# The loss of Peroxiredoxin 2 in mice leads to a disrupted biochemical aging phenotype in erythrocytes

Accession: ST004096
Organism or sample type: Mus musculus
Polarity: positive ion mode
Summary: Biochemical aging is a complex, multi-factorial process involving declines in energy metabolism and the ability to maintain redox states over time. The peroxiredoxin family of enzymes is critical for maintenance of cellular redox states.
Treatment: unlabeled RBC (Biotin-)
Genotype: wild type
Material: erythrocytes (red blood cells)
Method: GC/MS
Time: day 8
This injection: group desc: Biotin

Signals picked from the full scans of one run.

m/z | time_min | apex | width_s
71.5 | 3.75 | 1.2e5 | 2
71.1 | 3.77 | 6.4e4 | 1
105.1 | 3.77 | 1.4e5 | 1
103.1 | 3.77 | 6.5e4 | 2
51.2 | 3.78 | 6.7e4 | 3
96.1 | 3.80 | 8.5e4 | 2
95.3 | 3.80 | 7.0e4 | 1
189.2 | 3.81 | 9.7e4 | 2
125.8 | 3.82 | 1.1e5 | 3
206.6 | 3.82 | 2.0e5 | 1
84.2 | 3.82 | 9.7e4 | 3
131.1 | 3.82 | 1.2e5 | 1
145.3 | 3.82 | 6.8e4 | 2
116.0 | 3.83 | 1.3e5 | 1
146.2 | 3.83 | 8.8e4 | 1
133.2 | 3.83 | 1.0e5 | 2
63.1 | 3.84 | 6.3e4 | 2
66.1 | 3.84 | 1.5e5 | 1
190.5 | 3.84 | 7.4e4 | 1
206.2 | 3.84 | 7.2e4 | 2
117.0 | 3.85 | 8.9e4 | 1
280.8 | 3.86 | 1.7e5 | 1
143.2 | 3.86 | 6.1e4 | 2
141.2 | 3.86 | 1.1e5 | 3
93.0 | 3.87 | 6.6e4 | 2
190.5 | 3.88 | 1.1e5 | 1
55.2 | 3.89 | 3.0e5 | 2
54.1 | 3.89 | 2.6e5 | 2
114.1 | 3.89 | 2.2e5 | 1
96.8 | 3.89 | 2.1e5 | 1
113.0 | 3.89 | 2.1e5 | 2
168.3 | 3.89 | 1.9e5 | 1
154.0 | 3.89 | 1.5e5 | 1
99.2 | 3.89 | 1.3e5 | 1
149.2 | 3.89 | 9.4e4 | 2
96.0 | 3.89 | 9.3e4 | 6
53.2 | 3.89 | 9.0e4 | 1
124.2 | 3.89 | 7.4e4 | 2
67.4 | 3.89 | 7.0e4 | 1
197.3 | 3.89 | 1.9e5 | 1
106.1 | 3.89 | 1.6e5 | 1
97.2 | 3.89 | 1.4e5 | 2
51.1 | 3.89 | 1.3e5 | 2
50.3 | 3.89 | 1.0e5 | 2
52.1 | 3.89 | 8.8e4 | 2
181.2 | 3.89 | 8.7e4 | 2
181.7 | 3.89 | 7.9e4 | 2
167.2 | 3.89 | 6.5e4 | 2
68.2 | 3.89 | 2.1e5 | 2
120.1 | 3.90 | 2.1e5 | 4
265.1 | 3.90 | 7.4e4 | 1
119.3 | 3.90 | 1.1e5 | 2
282.1 | 3.90 | 1.0e5 | 2
105.1 | 3.91 | 2.8e5 | 2
104.6 | 3.91 | 1.7e5 | 2
146.4 | 3.91 | 1.2e5 | 3
103.2 | 3.91 | 7.2e4 | 2
63.2 | 3.91 | 6.9e4 | 2
283.2 | 3.91 | 9.1e4 | 1
117.1 | 3.92 | 7.7e4 | 2
99.6 | 3.92 | 1.5e5 | 2
65.7 | 3.92 | 6.6e4 | 2
189.2 | 3.92 | 8.1e4 | 1
145.4 | 3.93 | 6.4e4 | 3
187.4 | 3.94 | 6.9e4 | 3
70.8 | 3.95 | 6.4e4 | 2
206.8 | 3.96 | 2.6e5 | 3
158.2 | 3.96 | 7.7e4 | 1
143.1 | 3.96 | 9.2e4 | 2
55.1 | 3.97 | 1.1e5 | 4
83.8 | 3.97 | 6.7e4 | 1
126.4 | 3.99 | 6.9e4 | 1
251.1 | 4.00 | 7.0e4 | 2
149.2 | 4.00 | 6.6e4 | 3
209.1 | 4.01 | 1.1e5 | 2
187.5 | 4.02 | 6.5e4 | 4
190.2 | 4.02 | 6.3e4 | 2
69.0 | 4.03 | 2.3e5 | 9
70.1 | 4.03 | 2.7e5 | 2
54.1 | 4.03 | 1.6e5 | 1
68.1 | 4.03 | 1.4e5 | 2
84.1 | 4.03 | 1.3e5 | 1
57.2 | 4.03 | 1.2e5 | 1
113.3 | 4.03 | 1.1e5 | 1
156.0 | 4.03 | 1.0e5 | 1
124.4 | 4.03 | 9.2e4 | 1
125.2 | 4.03 | 8.1e4 | 2
99.1 | 4.03 | 7.8e4 | 1
67.0 | 4.03 | 6.2e4 | 2
55.1 | 4.04 | 2.1e5 | 1
98.2 | 4.04 | 1.9e5 | 1
124.1 | 4.04 | 1.1e5 | 2
96.1 | 4.04 | 9.5e4 | 2
141.2 | 4.04 | 9.2e4 | 1
94.1 | 4.04 | 7.4e4 | 1
82.2 | 4.04 | 7.1e4 | 1
129.0 | 4.04 | 7.1e4 | 2
52.2 | 4.04 | 7.0e4 | 2
53.2 | 4.04 | 6.9e4 | 2
206.7 | 4.04 | 2.0e5 | 2
85.3 | 4.04 | 1.4e5 | 1
170.2 | 4.05 | 7.8e4 | 1
191.1 | 4.06 | 1.7e5 | 3
248.0 | 4.06 | 1.1e5 | 1
223.8 | 4.08 | 1.0e5 | 2
85.2 | 4.08 | 7.3e4 | 1
265.2 | 4.08 | 2.3e5 | 2
172.7 | 4.08 | 2.3e5 | 2
206.1 | 4.08 | 1.7e5 | 2
137.0 | 4.08 | 1.4e5 | 2
105.1 | 4.08 | 1.4e5 | 1
120.1 | 4.08 | 1.3e5 | 2
260.1 | 4.08 | 1.2e5 | 1
196.1 | 4.08 | 1.2e5 | 1
143.1 | 4.08 | 1.1e5 | 2
190.3 | 4.08 | 1.1e5 | 1
249.9 | 4.08 | 9.9e4 | 1
104.1 | 4.08 | 9.5e4 | 2
55.1 | 4.08 | 9.0e4 | 2
99.1 | 4.08 | 7.7e4 | 1
157.3 | 4.08 | 7.0e4 | 2
63.1 | 4.08 | 6.6e4 | 2
222.1 | 4.09 | 2.6e5 | 1
316.1 | 4.09 | 2.5e5 | 1
76.1 | 4.09 | 2.4e5 | 2
137.1 | 4.09 | 2.3e5 | 2
178.1 | 4.09 | 2.1e5 | 1
144.1 | 4.09 | 2.0e5 | 2
130.1 | 4.09 | 2.0e5 | 1
70.0 | 4.09 | 1.9e5 | 2
86.1 | 4.09 | 1.8e5 | 2
119.1 | 4.09 | 1.8e5 | 2
87.0 | 4.09 | 1.8e5 | 1
189.2 | 4.09 | 1.8e5 | 1
103.0 | 4.09 | 1.7e5 | 2
223.1 | 4.09 | 1.7e5 | 2
159.1 | 4.09 | 1.5e5 | 1
260.7 | 4.09 | 1.5e5 | 1
160.1 | 4.09 | 1.4e5 | 1
57.1 | 4.09 | 1.4e5 | 2
172.1 | 4.09 | 1.3e5 | 1
118.0 | 4.09 | 1.2e5 | 1
121.1 | 4.09 | 1.1e5 | 2
66.1 | 4.09 | 1.1e5 | 2
219.3 | 4.09 | 9.3e4 | 1
122.0 | 4.09 | 9.2e4 | 1
258.9 | 4.09 | 9.1e4 | 1
154.9 | 4.09 | 8.8e4 | 1
88.9 | 4.09 | 8.8e4 | 2
177.1 | 4.09 | 8.3e4 | 2
114.1 | 4.09 | 7.8e4 | 1
142.2 | 4.09 | 6.6e4 | 2
88.1 | 4.09 | 6.2e4 | 2
173.2 | 4.09 | 2.9e5 | 2
144.5 | 4.09 | 2.0e5 | 2
205.2 | 4.09 | 1.7e5 | 2
116.0 | 4.09 | 1.5e5 | 2
170.9 | 4.09 | 6.1e4 | 2
51.2 | 4.09 | 8.6e4 | 3
221.2 | 4.12 | 6.8e4 | 1
102.0 | 4.12 | 8.3e4 | 1
50.3 | 4.14 | 8.8e4 | 2
295.1 | 4.15 | 1.7e5 | 1
191.1 | 4.16 | 1.2e5 | 3
209.2 | 4.16 | 1.2e5 | 2
296.1 | 4.16 | 7.1e4 | 1
96.1 | 4.16 | 6.4e4 | 2
206.2 | 4.16 | 1.4e5 | 2
146.2 | 4.16 | 9.2e4 | 3
189.2 | 4.17 | 7.2e4 | 1
170.1 | 4.17 | 8.5e4 | 5
191.6 | 4.17 | 8.0e4 | 2
71.2 | 4.19 | 7.8e4 | 3
318.1 | 4.19 | 1.7e5 | 1
225.1 | 4.20 | 9.4e4 | 2
59.1 | 4.21 | 1.3e5 | 2
131.4 | 4.21 | 6.8e4 | 1
116.0 | 4.21 | 6.2e4 | 1
115.0 | 4.22 | 1.9e5 | 1
85.3 | 4.22 | 1.7e5 | 1
100.0 | 4.22 | 1.2e5 | 1
131.0 | 4.22 | 9.2e4 | 2
174.2 | 4.22 | 8.6e4 | 1
68.3 | 4.22 | 7.9e4 | 1
209.4 | 4.22 | 8.8e4 | 3
57.1 | 4.23 | 8.6e4 | 2
177.1 | 4.23 | 7.0e4 | 2
63.0 | 4.24 | 7.0e4 | 1
172.3 | 4.24 | 7.1e4 | 1
193.1 | 4.25 | 8.3e4 | 3
281.1 | 4.25 | 1.8e5 | 6
120.1 | 4.25 | 8.7e4 | 2
116.7 | 4.25 | 7.2e4 | 1
66.0 | 4.26 | 7.0e4 | 2
170.3 | 4.26 | 6.6e4 | 1
206.3 | 4.28 | 8.1e4 | 1
95.7 | 4.28 | 7.0e4 | 2
130.7 | 4.28 | 6.5e4 | 2
117.1 | 4.29 | 6.8e4 | 3
282.1 | 4.29 | 6.6e4 | 2
